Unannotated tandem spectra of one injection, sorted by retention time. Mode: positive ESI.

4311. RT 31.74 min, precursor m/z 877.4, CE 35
peak 609.4 I=100.0

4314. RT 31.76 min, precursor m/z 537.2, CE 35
peak 184.1 I=5.1, peak 269.2 I=100.0

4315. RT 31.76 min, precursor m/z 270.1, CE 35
peak 107.0 I=9.2, peak 118.1 I=3.4, peak 136.2 I=4.8,
peak 137.1 I=3.6, peak 213.2 I=30.5, peak 214.2 I=5.2,
peak 237.2 I=36.5, peak 238.1 I=8.2, peak 239.1 I=3.1,
peak 241.1 I=5.3, peak 253.1 I=7.9, peak 254.1 I=100.0,
peak 255.1 I=13.0

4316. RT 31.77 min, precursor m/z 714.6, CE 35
peak 516.5 I=3.5, peak 534.5 I=16.6, peak 552.2 I=3.1,
peak 573.5 I=7.3, peak 696.4 I=100.0

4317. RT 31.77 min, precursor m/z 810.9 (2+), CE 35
peak 666.1 I=28.1, peak 680.1 I=90.5, peak 681.1 I=21.0,
peak 722.4 I=16.0, peak 723.3 I=17.8, peak 727.7 I=11.1,
peak 736.3 I=92.8, peak 737.2 I=100.0, peak 788.2 I=25.8,
peak 1065.5 I=14.7, peak 1164.5 I=37.0, peak 1165.6 I=22.0,
peak 1221.7 I=17.4, peak 1222.7 I=9.6

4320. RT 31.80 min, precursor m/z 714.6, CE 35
peak 516.6 I=3.0, peak 534.5 I=16.0, peak 573.5 I=7.6,
peak 696.4 I=100.0

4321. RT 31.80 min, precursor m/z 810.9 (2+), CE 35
peak 666.2 I=23.5, peak 680.1 I=78.2, peak 681.0 I=19.1,
peak 722.4 I=10.8, peak 723.1 I=10.9, peak 736.4 I=100.0,
peak 737.2 I=74.9, peak 788.1 I=23.4, peak 793.2 I=13.1,
peak 1065.6 I=11.6, peak 1164.6 I=25.6, peak 1165.6 I=17.6,
peak 1221.6 I=11.7, peak 1222.6 I=10.5

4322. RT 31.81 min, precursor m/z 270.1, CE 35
peak 107.1 I=7.4, peak 136.1 I=3.7, peak 163.1 I=4.0,
peak 213.1 I=34.5, peak 214.2 I=4.6, peak 237.1 I=32.5,
peak 238.2 I=8.1, peak 241.1 I=7.2, peak 253.1 I=5.4,
peak 254.1 I=100.0, peak 255.2 I=12.0

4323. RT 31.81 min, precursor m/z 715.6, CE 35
peak 534.4 I=16.5, peak 535.4 I=4.4, peak 552.1 I=4.6,
peak 573.5 I=6.7, peak 575.6 I=4.5, peak 696.4 I=100.0,
peak 697.4 I=31.3

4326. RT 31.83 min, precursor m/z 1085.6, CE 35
peak 405.5 I=28.2, peak 423.3 I=58.7, peak 441.3 I=11.1,
peak 563.3 I=4.8, peak 567.0 I=42.1, peak 581.4 I=100.0,
peak 584.3 I=3.9, peak 585.1 I=6.1, peak 599.4 I=19.4,
peak 725.1 I=90.6, peak 743.0 I=23.3, peak 758.6 I=4.0,
peak 760.5 I=4.6, peak 923.3 I=14.0

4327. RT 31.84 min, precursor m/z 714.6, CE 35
peak 534.4 I=18.3, peak 573.4 I=8.3, peak 696.4 I=100.0

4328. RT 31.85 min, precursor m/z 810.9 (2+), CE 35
peak 666.2 I=22.9, peak 680.1 I=100.0, peak 681.1 I=18.2,
peak 722.4 I=15.9, peak 723.1 I=14.0, peak 736.4 I=96.5,
peak 737.1 I=84.7, peak 738.0 I=9.0, peak 787.9 I=15.5,
peak 788.6 I=17.4, peak 1065.5 I=15.8, peak 1164.6 I=30.4,
peak 1165.6 I=16.2, peak 1221.6 I=12.5

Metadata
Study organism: Glycine max
Instrument: LTQ-FT (Thermo Fisher Scientific)
This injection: organism: Glycine max; tissue: green seed; cultivar: Tanbakuro
Dataset: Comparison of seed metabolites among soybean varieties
